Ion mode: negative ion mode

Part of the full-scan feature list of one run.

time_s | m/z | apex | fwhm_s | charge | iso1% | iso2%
1127 | 137.010 | 1.6e1 | 17 | - | - | -
1127 | 449.675 | 1.1e1 | 10 | - | - | -
1127 | 675.631 | 3.7e0 | 9 | - | - | -
1128 | 146.939 | 1.5e1 | 8 | - | - | -
1128 | 447.673 | 1.3e1 | 10 | - | - | -
1128 | 243.857 | 6.1e0 | 7 | - | - | -
1128 | 125.874 | 6.0e0 | 11 | - | - | -
1129 | 148.901 | 1.3e1 | 16 | - | - | -
1129 | 215.823 | 8.1e0 | 5 | - | - | -
1129 | 260.820 | 7.1e0 | 16 | - | - | -
1130 | 363.712 | 1.1e1 | 10 | - | - | -
1130 | 218.825 | 1.0e1 | 7 | - | - | -
1130 | 439.669 | 8.1e0 | 5 | - | - | -
1130 | 163.887 | 7.1e0 | 7 | - | - | -
1130 | 189.896 | 7.1e0 | 9 | - | - | -
1131 | 243.809 | 8.1e0 | 10 | - | - | -
1131 | 451.676 | 7.1e0 | 6 | - | - | -
1131 | 395.683 | 6.1e0 | 8 | - | - | -
1131 | 484.727 | 6.1e0 | 8 | - | - | -
1131 | 401.811 | 5.1e0 | 9 | - | - | -
1132 | 603.610 | 9.1e0 | 10 | - | - | -
1132 | 396.828 | 8.8e0 | 7 | - | - | -
1133 | 177.860 | 5.1e0 | 6 | - | - | -
1133 | 115.920 | 5.1e0 | 9 | - | - | -
1133 | 571.666 | 4.1e0 | 8 | - | - | -
1135 | 536.697 | 9.7e0 | 8 | - | - | -
1135 | 309.790 | 8.1e0 | 13 | - | - | -
1135 | 521.680 | 7.0e0 | 6 | - | - | -
1136 | 247.937 | 2.2e1 | 58 | - | - | -
1136 | 394.819 | 1.4e1 | 10 | - | - | -
1136 | 365.719 | 1.0e1 | 10 | - | - | -
1136 | 187.885 | 8.1e0 | 16 | - | - | -
1136 | 256.834 | 6.1e0 | 10 | - | - | -
1136 | 422.788 | 4.1e0 | 8 | - | - | -
1137 | 140.897 | 1.4e1 | 11 | - | - | -
1137 | 310.783 | 1.3e1 | 7 | - | - | -
1137 | 445.687 | 9.6e0 | 7 | - | - | -
1137 | 451.665 | 9.1e0 | 8 | - | - | -
1137 | 651.510 | 4.1e0 | 7 | - | - | -
1138 | 391.824 | 1.2e1 | 8 | - | - | -
1138 | 145.898 | 1.0e1 | 12 | - | - | -
1138 | 192.884 | 8.7e0 | 9 | - | - | -
1138 | 429.799 | 7.1e0 | 7 | - | - | -
1138 | 449.747 | 4.1e0 | 7 | - | - | -
1139 | 218.830 | 1.3e1 | 10 | - | - | -
1139 | 450.676 | 1.2e1 | 10 | - | - | -
1139 | 216.824 | 1.1e1 | 7 | - | - | -
1139 | 452.750 | 9.1e0 | 13 | - | - | -
1139 | 146.941 | 8.1e0 | 12 | - | - | -
1139 | 248.821 | 6.9e0 | 9 | - | - | -
1139 | 249.807 | 6.8e0 | 6 | - | - | -
1140 | 103.921 | 9.2e0 | 28 | - | - | -
1140 | 320.769 | 8.1e0 | 8 | - | - | -
1140 | 234.821 | 6.7e0 | 6 | - | - | -
1140 | 472.685 | 5.1e0 | 11 | - | - | -
1140 | 160.848 | 5.1e0 | 9 | - | - | -
1140 | 302.869 | 4.1e0 | 8 | - | - | -
1141 | 102.946 | 1.5e1 | 7 | - | - | -
1141 | 240.858 | 8.7e0 | 11 | - | - | -
1141 | 518.631 | 6.1e0 | 5 | - | - | -
1142 | 296.794 | 1.3e1 | 10 | - | - | -
1142 | 364.718 | 1.2e1 | 5 | - | - | -
1142 | 352.853 | 9.1e0 | 8 | - | - | -
1142 | 244.862 | 6.1e0 | 11 | - | - | -
1142 | 564.625 | 6.1e0 | 9 | - | - | -
1143 | 449.665 | 7.1e0 | 10 | - | - | -
1144 | 298.790 | 1.3e1 | 10 | - | - | -
1144 | 562.704 | 8.1e0 | 10 | - | - | -
1144 | 592.556 | 4.1e0 | 6 | - | - | -
1145 | 122.967 | 1.9e1 | 18 | - | - | -
1145 | 495.698 | 6.1e0 | 8 | - | - | -
1145 | 401.805 | 4.7e0 | 4 | - | - | -
1148 | 148.903 | 1.2e1 | 10 | - | - | -
1149 | 394.815 | 1.1e1 | 9 | - | - | -
1150 | 306.878 | 8.1e0 | 6 | - | - | -
1150 | 540.699 | 5.1e0 | 8 | - | - | -
1150 | 202.895 | 4.1e0 | 5 | - | - | -
1151 | 253.792 | 5.1e0 | 9 | - | - | -
1151 | 598.650 | 4.1e0 | 9 | - | - | -
1152 | 122.971 | 1.8e1 | 7 | - | - | -
1152 | 140.902 | 1.6e1 | 27 | - | - | -
1153 | 307.791 | 2.2e1 | 9 | - | - | -
1153 | 359.714 | 1.2e1 | 8 | - | - | -
1153 | 363.715 | 1.1e1 | 4 | - | - | -
1153 | 244.854 | 6.8e0 | 7 | - | - | -
1153 | 104.927 | 6.1e0 | 10 | - | - | -
1153 | 467.634 | 4.1e0 | 8 | - | - | -
1154 | 307.786 | 2.0e1 | 10 | - | - | -
1154 | 393.824 | 1.2e1 | 11 | - | - | -
1154 | 364.715 | 1.0e1 | 16 | - | - | -
1154 | 366.735 | 7.9e0 | 9 | - | - | -
1155 | 264.823 | 4.1e0 | 9 | - | - | -
1156 | 232.820 | 8.1e0 | 4 | - | - | -
1156 | 362.751 | 7.1e0 | 8 | - | - | -
1157 | 379.731 | 9.1e0 | 9 | - | - | -
1157 | 449.675 | 7.8e0 | 14 | - | - | -
1158 | 394.822 | 1.7e1 | 7 | - | - | -
1158 | 525.682 | 6.1e0 | 12 | - | - | -
1159 | 309.772 | 1.1e1 | 10 | - | - | -
1159 | 214.828 | 1.1e1 | 5 | - | - | -
1159 | 140.897 | 1.0e1 | 7 | - | - | -
1160 | 223.833 | 4.1e0 | 9 | - | - | -
1161 | 443.689 | 1.0e1 | 6 | - | - | -
1162 | 437.644 | 7.1e0 | 6 | - | - | -
1163 | 146.932 | 1.0e1 | 7 | - | - | -
